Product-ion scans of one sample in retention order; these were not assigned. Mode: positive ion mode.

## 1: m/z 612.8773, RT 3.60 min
# Vs, 50-100%
133.0847
# S, 15-50%
89.0581	133.1293	161.1156	177.1116	177.1540	207.1209	208.1413	221.1364	252.1655	254.1427	274.1892	327.1988	361.1367	388.2501	397.2258	481.9963	494.1908	570.2015	610.3112	610.8685	612.8864

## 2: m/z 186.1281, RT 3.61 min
# Vs, 50-100%
163.1118	186.1289
# S, 15-50%
127.0896	145.1007
# M, 4-15%
133.0950	164.1088
# W, 0-4%
139.1119

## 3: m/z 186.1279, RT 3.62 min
# Vs, 50-100%
145.0970	163.1126	186.1283
# S, 15-50%
99.0601	103.0584	127.0894	127.9731	133.0989	140.0732	141.1289	143.9559	151.0932	161.9688	168.1076	181.1228	184.1234
# M, 4-15%
95.0816

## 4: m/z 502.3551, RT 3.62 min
# Vs, 50-100%
502.3572
# S, 15-50%
133.0830	205.1392	485.3282	500.3346
# M, 4-15%
89.0625	117.0801	140.0655	147.1045	161.1177	185.1333	222.1468	233.0784	235.1147	266.2147	277.2015	361.1522	436.1516	472.2824	486.3337	487.3424	489.7147

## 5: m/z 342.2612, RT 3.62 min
# Vs, 50-100%
342.2658
# S, 15-50%
140.1395	217.1570	325.0589	340.2048
# M, 4-15%
162.9403	185.1277	186.1111	199.1457	203.1268	244.0966	245.0940	249.1854	269.1294	277.1736	291.0957	291.1526	295.2026	308.1820	309.2067	340.2636

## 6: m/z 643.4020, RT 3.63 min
# Vs, 50-100%
133.0830	177.1135	634.8866	643.3992
# S, 15-50%
89.0587	131.0709	317.2134	516.3199	539.2419	603.5585	635.3937	637.8597	641.2838
# M, 4-15%
219.1178	264.1153	293.1338	317.7051	479.0728	573.0512	600.2086	611.3164	637.3643

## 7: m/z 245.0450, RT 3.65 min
# Vs, 50-100%
163.0703	227.0370	245.0476
# S, 15-50%
199.0380
# M, 4-15%
95.0471	104.9932	113.0591	121.0241	132.9429	151.1130	156.9905	162.0661	164.0714	165.1581	183.1341	187.0689	200.0415	217.1515	228.0385
# W, 0-4%
166.0081

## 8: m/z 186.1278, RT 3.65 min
# Vs, 50-100%
145.0996	163.1114
# S, 15-50%
103.0582	127.0906	145.1446	164.1186
# M, 4-15%
163.9353	165.1783	167.1065	181.1288
# W, 0-4%
158.1526

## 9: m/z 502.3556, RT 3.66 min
# Vs, 50-100%
215.1245	485.3333	502.3612
# S, 15-50%
89.0403	103.0779	131.0699	133.0831	147.0859	147.0997	191.1258	195.1234	203.1243	205.1475	261.1223	269.1322	285.1399	285.1950	319.1667	323.9913	441.3182	445.2195	486.3300

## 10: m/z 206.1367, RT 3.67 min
# Vs, 50-100%
206.1351
# M, 4-15%
76.0745	89.0688	96.0728	149.1306	188.1295	189.1277	189.1647
# W, 0-4%
186.9487

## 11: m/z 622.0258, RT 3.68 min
# Vs, 50-100%
622.0334
# M, 4-15%
175.0961	193.0481	246.9173	249.1664	258.0898	269.9379	290.9216	311.0789	329.9523	351.9626	360.1823	362.2643	371.9628	374.1950	395.1678	455.9898	477.9904	541.0071	602.6761	613.3762	620.4493

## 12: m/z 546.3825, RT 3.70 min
# Vs, 50-100%
529.3458	546.3848
# S, 15-50%
101.0622	133.0840	279.1604	432.2470	530.3494
# M, 4-15%
89.0568	117.0558	141.0516	145.0864	147.0985	170.1184	192.1257	291.1548	295.1935	352.2299	485.0905	524.8207	533.3030	539.3476	544.3599

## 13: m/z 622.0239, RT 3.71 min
# Vs, 50-100%
622.0280
# M, 4-15%
163.0545	209.1091	247.9993	259.1300	260.0869	269.9399	274.9290	282.0328	291.9372	329.9604	393.9733	413.9751	418.1182	432.9269	455.9930	475.2153	477.9785	558.0089	582.3332	601.0718	618.4271

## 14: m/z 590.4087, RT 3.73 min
# Vs, 50-100%
590.4096
# S, 15-50%
103.0737
# M, 4-15%
131.0674	143.1019	145.0823	147.0981	177.1123	211.1091	219.1523	235.1545	263.1968	297.1702	298.9867	305.1410	317.1799	401.0800	447.7524	457.2890	516.8217	573.3814	588.3386	588.3813

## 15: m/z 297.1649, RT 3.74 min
# Vs, 50-100%
297.1647
# S, 15-50%
197.0797	233.1557
# M, 4-15%
113.9620	151.0704	163.1458	201.1600	215.1788	225.1277	243.1399	244.9831	263.1906	278.1462

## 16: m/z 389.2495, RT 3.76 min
# Vs, 50-100%
389.2487
# S, 15-50%
87.0418	123.1102	129.0502	133.0856	173.0774	193.0485	251.0733	315.1632	328.1523	354.2662	373.1920
# M, 4-15%
113.0577	163.0634	173.0527	201.1149	256.1380	261.2207	315.0712	347.1261	351.2488	355.2736

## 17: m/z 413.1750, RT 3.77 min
# Vs, 50-100%
133.0871	173.0865	191.1052	373.1917
# S, 15-50%
133.0613	149.0223	173.1196	176.1342	187.0714	193.0479	208.1123	234.0848	263.0371	295.1907	319.1806	333.1714	356.1078	367.2790	368.9082	384.1545	394.8475	410.1191

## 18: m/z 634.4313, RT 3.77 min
# Vs, 50-100%
634.4393
# S, 15-50%
235.1575	253.1034	533.2722	617.4003	618.4191	632.1320	632.2072
# M, 4-15%
89.0594	161.1164	209.1263	281.1376	307.2010	337.2172	410.9378	476.1672	518.1429	583.3600	585.3354	599.3997	600.2469	600.3848

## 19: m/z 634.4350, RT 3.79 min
# Vs, 50-100%
634.4395
# S, 15-50%
632.4138
# M, 4-15%
117.0510	131.0660	237.1499	271.1544	328.7610	366.3108	367.1090	373.2161	383.2226	453.2453	482.8829	576.4196	585.3745	617.3890	618.4171	619.3157	621.3450	626.9134	631.7661	632.1901

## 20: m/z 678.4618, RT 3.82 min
# Vs, 50-100%
678.4655
# S, 15-50%
133.0875	147.0995	175.1327	219.1257	339.0324	400.9050	403.2226	425.1140	428.7916	434.1942	643.3678	673.3744
# M, 4-15%
191.1243	235.1586	293.1908	401.1516	459.2261	535.3409	554.1660	615.9920	661.4561

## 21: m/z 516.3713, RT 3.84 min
# Vs, 50-100%
499.3446	516.3665
# S, 15-50%
97.0622	103.0356	159.1012	161.1187	177.1255	185.1132	192.1214	212.2006	215.1227	253.0876	265.1638	368.0814	465.2327	500.3542
# M, 4-15%
101.0585	309.1984	321.2144	477.3057	481.2401	500.7735

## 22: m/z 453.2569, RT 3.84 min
# Vs, 50-100%
103.0732	193.0472	237.0766
# S, 15-50%
133.0853	137.0997	175.1229	194.0454	207.0939	221.1399	230.0675	233.1141	301.2211	324.7025	325.1970	326.0758	371.1384	379.2666	408.1204	413.1115	436.2756	447.2180	451.1972

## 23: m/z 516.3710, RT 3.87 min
# Vs, 50-100%
499.3469	500.3486	516.3718
# S, 15-50%
87.0471	99.0782	117.1041	119.1036	147.0965	160.0394	161.1146	181.0606	195.1243	210.1161	219.1597	223.1231	226.1066	315.1807	379.2607	395.2041	498.2317	514.2247	514.3680

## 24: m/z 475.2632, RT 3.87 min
# Vs, 50-100%
133.0863	193.0470	228.1193	238.0771
# S, 15-50%
89.0569	177.1053	194.0654	196.1349	207.0358	210.1115	237.0698	299.1057	325.0798	342.9721	394.1720	416.0941	433.1566	457.2762	472.3667	473.1622	473.2489	473.3459

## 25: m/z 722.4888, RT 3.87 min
# Vs, 50-100%
133.0849	722.4908
# S, 15-50%
166.0818	173.1467	185.1018	199.1909	219.0553	239.0758	241.1359	260.1999	271.1710	285.0985	300.1621	314.1773	339.1205	377.1950	427.0162	428.2342	541.3219	613.0967	617.0748	705.4956

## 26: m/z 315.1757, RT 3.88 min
# Vs, 50-100%
315.1729
# M, 4-15%
95.0858	158.9893	180.0334	189.9583	197.1557	203.1361	205.1228	209.1138	211.1481	235.0912	243.1388	259.1225	268.1019	268.1403	269.1861	270.2003	271.1967	277.0526	280.1590	298.1958	300.1411

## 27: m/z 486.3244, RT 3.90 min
# Vs, 50-100%
193.0463	469.3028
# S, 15-50%
87.0444	88.0842	103.0728	107.0465	117.0519	133.0817	147.1055	149.0280	216.1268	228.1169	230.1555	231.1628	237.0709	249.0959	290.1987	295.0885	369.2122	435.2110	468.2438	484.2930

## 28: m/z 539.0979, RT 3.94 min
# Vs, 50-100%
281.0417
# S, 15-50%
237.0725	282.0464
# M, 4-15%
103.0373	133.0850	143.1065	193.0446	269.0549	281.1646	283.0893	302.1451	320.2048	323.2261	331.1598	332.7402	333.1282	351.1732	377.4527	395.2416	427.1055	505.7119	536.3285

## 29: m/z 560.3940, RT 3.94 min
# Vs, 50-100%
133.0835	540.7425	543.3727	560.3898
# S, 15-50%
89.0590	139.0074	171.0637	192.1356	232.1254	237.0829	247.0466	266.9854	302.9942	303.0380	307.2048	323.1154	333.0928	377.2419	401.1445	409.2778	523.2734	544.3706

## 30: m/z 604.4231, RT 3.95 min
# Vs, 50-100%
604.4311
# S, 15-50%
102.0724	147.0985	587.4110
# M, 4-15%
89.0601	133.0812	161.0620	177.1106	221.1385	235.1493	249.1612	275.1158	281.0409	293.1115	317.1674	357.1866	409.2721	436.0920	463.2410	570.5493	572.0498	601.2521

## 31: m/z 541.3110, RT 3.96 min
# Vs, 50-100%
193.0498
# S, 15-50%
89.0570	103.0716	133.0823	170.1574	176.0979	177.0884	177.1140	178.1089	228.1324	277.8186	281.1276	302.2267	325.1282	382.2980	433.4706	509.9965	523.2216	532.7932	532.8212	534.3289	541.3119

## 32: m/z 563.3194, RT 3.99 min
# Vs, 50-100%
133.0862	177.1157	193.0475	554.8141	560.3943
# S, 15-50%
89.0549	154.0602	221.1387	229.1188	239.0778	275.2437	301.1740	325.1237	331.1490	372.1710	476.2785	500.2848	543.3729	544.3937	547.3969	557.3001	561.4078

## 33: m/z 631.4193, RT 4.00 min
# Vs, 50-100%
212.1987	315.2638
# S, 15-50%
147.0963	205.1413	213.2059	337.2464	628.3151	629.5285
# M, 4-15%
103.0725	133.0837	191.1268	204.1274	217.0759	243.1717	298.1644	343.1899	365.2591	447.1452	464.7301	613.3470	615.3160	617.3825

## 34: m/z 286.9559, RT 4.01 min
# Vs, 50-100%
286.9569
# S, 15-50%
124.9976	160.9760	222.9659	224.9628	284.9584
# M, 4-15%
98.9832	161.9788	162.9727	186.9909
# W, 0-4%
105.0650	116.9938	144.9666	188.9807	215.1709	223.9901	225.9691	228.1180	241.1576	248.9921	284.9284	284.9946

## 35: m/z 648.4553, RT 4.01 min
# Vs, 50-100%
648.4486
# S, 15-50%
104.0775	147.1029	212.1993	646.4293
# M, 4-15%
102.0685	131.0646	134.0835	145.0475	187.1337	191.1248	227.1808	235.1324	308.2436	321.2213	360.0808	413.3170	450.2084	629.2188	629.4435	632.4351	645.3506

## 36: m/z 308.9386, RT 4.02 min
# Vs, 50-100%
308.9386
# S, 15-50%
290.9530	306.9392
# M, 4-15%
97.0974	98.9796	111.1136	155.1374	189.1048	208.9650	216.1596	224.1088	226.1298	250.1844	263.1628	263.1992	269.8586	273.1970	291.0607	291.1805	293.1721	307.1796	307.2104

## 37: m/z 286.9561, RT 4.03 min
# Vs, 50-100%
286.9566
# S, 15-50%
222.9682	224.9638	284.9621
# M, 4-15%
98.9822	124.9969	160.9742	162.9696	186.9902
# W, 0-4%
85.0995	86.0994	97.0258	104.0252	142.9563	170.0679	171.0336	187.9896	188.9885	223.9679	226.9571	267.1564	268.1516

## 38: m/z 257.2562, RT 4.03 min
# Vs, 50-100%
212.2020	257.2550
# M, 4-15%
119.0888	129.9943	132.9021	150.9390	168.9630	172.0669	198.1536	201.1813	213.2029	221.1487	233.0522	238.1458	239.1605	240.0209

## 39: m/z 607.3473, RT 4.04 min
# Vs, 50-100%
133.0837	193.0455	237.0839
# S, 15-50%
191.1267	221.1353	236.1273	237.0612	244.1964	263.1456	310.9200	320.9495	322.9975	324.1854	325.1960	336.1351	374.2278	383.2025	441.9122	475.1852	571.2207	573.2787	605.4312

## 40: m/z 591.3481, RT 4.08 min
# Vs, 50-100%
278.1876
# S, 15-50%
133.0841	279.1912
# M, 4-15%
151.0548	177.1034	221.1394	233.1294	280.1873	327.2010	367.1343	588.3783	588.8341
# W, 0-4%
103.0728	107.0481	113.0672	134.0907	153.0686	159.0257	161.0913	203.1129	225.0824	519.5439

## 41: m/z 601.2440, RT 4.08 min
# Vs, 50-100%
601.2448
# S, 15-50%
133.0834	175.0928	177.1081	223.1001	265.1563
# M, 4-15%
117.0903	155.0995	177.0534	195.0632	201.1230	228.1293	237.0845	355.1853	385.1469	428.2609	438.2322	505.3055	508.7143	511.9766	526.8666	590.3176

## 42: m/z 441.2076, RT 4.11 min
# Vs, 50-100%
441.2076
# S, 15-50%
425.3113
# M, 4-15%
117.0958	131.0675	135.0439	172.1329	175.0956	175.1324	213.1140	217.0965	228.1225	242.1028	251.1809	287.1006	325.1212	344.2290	347.1739	369.1549	389.1663	401.1879	404.2675	426.3451

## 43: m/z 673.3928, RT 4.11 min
# Vs, 50-100%
133.0842	193.0457
# S, 15-50%
103.0374	177.1138	181.1151	194.0531	195.1411	221.1414	237.0723	282.1442	286.0995	369.1497	379.1690	387.0612	398.2171	419.0498	453.2729	470.2647	482.2241	664.8709	671.3939	673.3912

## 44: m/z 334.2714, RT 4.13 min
# Vs, 50-100%
334.2712
# S, 15-50%
242.2078
# M, 4-15%
91.0537
# W, 0-4%
92.0564	115.0819	155.0890	183.0569	210.0753	225.1597	227.1810	242.8240	243.2078	249.0764	249.1463	256.0191	259.2012	314.2061	316.1020	317.2142	318.9901	319.2823	332.1902

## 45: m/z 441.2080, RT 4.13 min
# Vs, 50-100%
154.1228	210.0765	215.0289	233.1673	236.1371	244.0526	247.1465	249.1020	281.1007	283.1433	288.0182	309.1644	315.1855	317.2365	372.1323	381.0562	399.0309	403.0440	419.2201	421.0425	423.2478	425.2136

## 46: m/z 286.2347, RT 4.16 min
# Vs, 50-100%
183.1741
# S, 15-50%
141.1471	184.1736	201.1026	223.2020	232.0241	268.2223	286.2388
# M, 4-15%
250.1417	275.1122

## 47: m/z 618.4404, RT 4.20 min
# Vs, 50-100%
618.4321
# S, 15-50%
101.0581	103.0728	137.0994	147.0990	193.0465	206.1511	249.1631	351.2410	457.2310	486.2342	560.2117	596.8502	601.4122	611.8347
# M, 4-15%
133.0809	153.0898	326.8458	393.0663	393.9692	455.9989	461.0600

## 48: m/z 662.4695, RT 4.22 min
# Vs, 50-100%
662.4636
# M, 4-15%
103.0370	117.0479	117.0949	127.0719	131.0645	161.1179	186.1117	191.1250	221.1343	225.1071	261.1480	325.1074	346.1362	397.2475	448.2207	529.2182	531.1064	531.7433	645.4416	646.4614	660.4503

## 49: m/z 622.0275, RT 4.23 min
# Vs, 50-100%
622.0267
# M, 4-15%
133.0806	197.1003	227.9206	252.9353	287.9630	289.9419	290.0039	293.2151	295.0880	320.1554	321.2049	322.1711	425.6758	459.2068	464.1656	475.9901	505.2783	549.2389	604.3657	619.4629	620.2559

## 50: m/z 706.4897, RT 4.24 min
# Vs, 50-100%
706.4890
# S, 15-50%
446.1353	452.2509
# M, 4-15%
87.0415	101.0499	147.1013	149.0217	177.1255	192.1285	217.1043	221.1358	264.1780	293.1983	339.2005	351.0782	355.9175	409.2837	420.1671	514.7437	553.2941	579.9703	616.5770

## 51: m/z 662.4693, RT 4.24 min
# Vs, 50-100%
662.4720
# S, 15-50%
87.0408	145.0488	205.1402	229.1178	417.0833	645.4622
# M, 4-15%
103.0759	147.1018	237.0979	277.1601	316.2765	326.1737	327.0963	339.0885	352.2413	365.3025	367.9941	409.2096	455.2227	629.7042	630.3831

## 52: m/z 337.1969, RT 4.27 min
# Vs, 50-100%
207.1153	277.1745	301.2153	319.2197	337.2009
# S, 15-50%
187.1421	206.8740	213.1638	215.1141	229.1948	241.1928	252.0210	257.1902	271.1982	272.2113	275.1966	291.2159	300.2090	302.2160	319.1820	319.2724	320.2197

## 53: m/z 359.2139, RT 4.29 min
# Vs, 50-100%
299.1629
# S, 15-50%
82.0231	133.0841	134.9642	157.1013	192.1125	228.1261	259.2150	273.2145	277.1823	277.2184	278.2178	279.1880	295.0962	300.1842	301.1916	316.2523	318.2032	324.1887	341.2074	342.2033	357.2855

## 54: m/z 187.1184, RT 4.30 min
# Vs, 50-100%
187.1160
# S, 15-50%
163.1075
# M, 4-15%
111.0793	127.0884

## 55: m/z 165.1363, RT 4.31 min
# Vs, 50-100%
111.1147	138.1239
# S, 15-50%
121.0979	139.1388	165.1355
# M, 4-15%
83.0732	93.0711	142.9748	156.0313
# W, 0-4%
109.1238

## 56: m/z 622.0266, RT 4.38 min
# Vs, 50-100%
622.0311
# S, 15-50%
540.0117
# M, 4-15%
133.0847	175.0979	177.1119	193.0468	207.1761	226.9135	263.0857	269.9342	287.9469	367.1410	371.1744	386.0828	416.0418	477.9840	478.8531	539.2263	540.2303	548.9731	573.8007	587.3572

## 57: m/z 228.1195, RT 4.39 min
# Vs, 50-100%
228.1172
# S, 15-50%
109.1015	153.0208	180.0558	187.1143	199.1422	211.1723
# M, 4-15%
145.9510	175.1449	181.9441	183.0743

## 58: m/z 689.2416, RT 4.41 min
# Vs, 50-100%
689.2328
# S, 15-50%
193.0511	216.1333	237.0781	355.1847	386.0948
# M, 4-15%
103.0352	111.0395	211.0942	359.0227	391.0016	391.2118	396.2418	448.2514	506.1671	585.7365	613.3607	638.6441	647.0876	654.3602	684.7265	686.3387

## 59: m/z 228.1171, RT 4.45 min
# Vs, 50-100%
98.0576	99.9678	109.0964	134.8896	157.1136	187.0749	188.0536	209.1635	210.1081	211.1196	211.1681

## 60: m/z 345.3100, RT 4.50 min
# Vs, 50-100%
226.2151
# S, 15-50%
240.2302
# M, 4-15%
81.0678	97.0642	119.0646	124.0816	224.1871	224.9672	227.2155	299.1668	307.1517	326.2280	329.1010	329.1737	330.1684	343.1623	343.2944
# W, 0-4%
176.0594	205.1172	241.2360	295.2256	309.1065

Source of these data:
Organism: Homo sapiens
MS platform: maXis
Preparation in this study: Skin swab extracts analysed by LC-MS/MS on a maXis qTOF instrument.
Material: skin swab extract
Dataset: skin swabs
